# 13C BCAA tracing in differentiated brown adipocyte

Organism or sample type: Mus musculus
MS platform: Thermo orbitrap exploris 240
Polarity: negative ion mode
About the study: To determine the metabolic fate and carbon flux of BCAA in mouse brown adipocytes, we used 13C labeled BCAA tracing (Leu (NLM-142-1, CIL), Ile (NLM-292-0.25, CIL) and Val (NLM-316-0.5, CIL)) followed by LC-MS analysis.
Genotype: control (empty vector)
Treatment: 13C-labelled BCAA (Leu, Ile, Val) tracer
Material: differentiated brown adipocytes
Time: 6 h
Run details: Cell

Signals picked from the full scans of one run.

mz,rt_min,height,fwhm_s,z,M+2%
370.108,3.38,3.3e5,3,-,-
229.135,3.38,2.6e5,3,-,-
836.010,3.38,2.3e5,19,-,-
248.979,3.38,2.1e5,20,-,-
303.980,3.38,2.0e5,16,-,-
837.341,3.38,1.9e5,20,1,-
354.985,3.38,1.6e5,20,-,-
250.977,3.38,1.4e5,19,-,-
246.982,3.38,1.3e5,17,-,-
127.943,3.38,1.2e5,21,-,-
347.081,3.38,1.2e5,3,-,-
357.981,3.38,1.0e5,20,-,-
358.127,3.38,9.9e4,12,-,-
692.671,3.38,9.0e4,20,-,-
834.013,3.38,8.8e4,18,-,-
517.990,3.38,8.6e4,19,-,-
461.991,3.38,8.3e4,21,-,-
640.998,3.38,8.1e4,8,-,-
342.499,3.38,7.9e4,7,-,-
344.497,3.38,7.9e4,9,-,-
353.987,3.38,7.7e4,16,-,-
212.033,3.38,7.2e4,14,-,-
676.999,3.38,7.1e4,10,-,-
193.979,3.40,9.2e5,21,-,-
123.949,3.40,3.5e5,21,-,-
838.007,3.40,3.1e5,20,-,-
74.940,3.40,2.1e5,25,-,-
301.983,3.40,2.0e5,21,-,-
694.668,3.40,2.0e5,20,-,-
462.989,3.40,1.8e5,19,-,-
356.982,3.40,1.7e5,20,-,-
355.984,3.40,1.7e5,14,-,-
695.999,3.40,1.5e5,19,-,-
198.018,3.40,1.4e5,24,-,-
835.345,3.40,1.2e5,16,1,-
383.484,3.40,7.8e4,17,-,-
552.659,3.40,7.7e4,6,-,-
801.340,3.40,7.4e4,19,-,-
407.989,3.40,7.4e4,16,-,-
802.006,3.40,7.4e4,19,-,-
87.973,3.41,8.4e5,21,-,-
333.092,3.41,2.9e5,3,-,-
694.002,3.41,1.7e5,18,-,-
460.992,3.41,1.0e5,13,-,-
783.006,3.41,9.7e4,20,1,-
500.988,3.41,9.2e4,19,-,-
299.986,3.41,8.0e4,21,-,-
802.671,3.41,7.6e4,21,-,-
136.863,3.41,7.6e4,16,-,-
660.662,3.41,7.3e4,6,-,-
659.332,3.41,7.1e4,8,-,-
516.991,3.41,7.1e4,7,-,-
490.490,3.41,6.9e4,19,-,-
329.483,3.42,3.0e5,19,-,-
106.923,3.42,2.5e5,21,-,-
330.482,3.42,2.4e5,20,-,-
498.325,3.42,2.0e5,19,-,-
269.051,3.42,1.3e5,9,-,-
696.665,3.42,1.2e5,19,-,-
251.040,3.42,1.1e5,7,-,-
496.994,3.42,1.0e5,18,-,-
515.993,3.42,9.3e4,20,-,-
697.330,3.42,8.6e4,19,-,-
110.917,3.42,8.4e4,20,-,-
382.486,3.42,7.2e4,17,-,-
165.077,3.44,9.8e5,9,1,-
144.970,3.44,5.0e5,21,-,-
328.485,3.44,2.3e5,21,-,-
498.991,3.44,2.3e5,19,-,-
499.656,3.44,1.9e5,18,-,-
837.008,3.44,1.8e5,19,-,-
281.055,3.44,1.6e5,6,-,-
500.322,3.44,1.3e5,19,-,-
199.970,3.44,1.2e5,20,-,-
464.987,3.44,1.0e5,20,1,-
803.337,3.44,7.4e4,12,-,-
835.012,3.44,7.2e4,21,-,-
125.946,3.45,3.4e5,21,-,-
108.920,3.45,2.0e5,21,-,-
838.673,3.45,1.6e5,21,-,-
497.659,3.45,1.5e5,20,-,-
331.480,3.45,1.3e5,18,-,-
91.967,3.45,1.2e5,21,-,-
427.654,3.45,8.5e4,16,-,-
358.980,3.45,7.1e4,21,-,-
89.970,3.47,6.0e5,21,-,-
157.027,3.49,9.1e5,6,-,-
181.072,3.49,2.4e5,7,-,-
658.666,3.49,6.9e4,16,-,-
288.086,3.51,7.9e5,10,1,-
159.024,3.51,3.2e5,7,-,-
836.675,3.51,1.6e5,19,-,-
839.338,3.51,1.3e5,17,-,-
121.051,3.51,9.4e4,8,-,-
224.028,3.51,9.3e4,7,-,-
785.669,3.51,9.3e4,20,-,-
225.024,3.52,3.8e5,7,-,-
236.093,3.53,4.5e5,4,-,-
693.336,3.55,1.1e5,19,1,-
784.338,3.55,1.1e5,20,-,-
